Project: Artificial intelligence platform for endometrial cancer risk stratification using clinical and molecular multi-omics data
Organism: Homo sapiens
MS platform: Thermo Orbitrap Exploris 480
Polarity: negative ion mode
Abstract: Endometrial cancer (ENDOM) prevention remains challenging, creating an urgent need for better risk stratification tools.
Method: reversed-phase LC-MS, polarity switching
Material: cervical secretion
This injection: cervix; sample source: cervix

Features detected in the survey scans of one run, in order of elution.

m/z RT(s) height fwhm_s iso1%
262.070 74 3.3e5 10 -
271.006 74 2.8e5 12 -
226.977 74 2.7e5 15 -
78.959 74 2.0e6 25 -
145.098 74 5.3e5 27 -
69.999 74 4.2e5 7 -
114.990 74 3.7e5 9 -
270.975 74 2.7e5 11 -
384.935 75 2.8e6 5 9
520.910 75 2.2e6 5 11
194.989 75 2.0e6 11 -
99.006 75 6.9e5 12 -
362.051 75 5.9e5 11 -
101.002 75 3.7e5 9 -
264.934 75 3.5e5 10 -
656.884 75 3.3e5 4 -
202.048 76 2.8e5 8 -
103.040 77 2.6e6 13 -
115.040 77 1.3e6 3 -
133.014 77 1.1e6 16 -
92.928 77 1.1e6 5 -
347.040 77 4.3e5 9 -
649.093 77 2.9e5 8 -
156.991 77 2.4e5 43 -
131.035 77 2.3e5 9 -
227.101 77 2.2e5 21 -
633.126 78 1.9e6 7 28
655.109 78 1.0e6 7 21
316.060 78 9.7e5 8 23
306.066 78 7.8e5 7 29
677.090 78 5.7e5 7 26
165.075 78 5.1e5 13 -
327.051 78 4.4e5 8 33
671.074 78 3.4e5 7 -
341.999 78 1.7e6 43 10
272.089 78 5.6e5 9 -
304.061 78 4.0e5 8 -
254.991 78 2.5e5 22 -
240.970 78 2.2e5 27 -
259.130 79 5.8e5 8 -
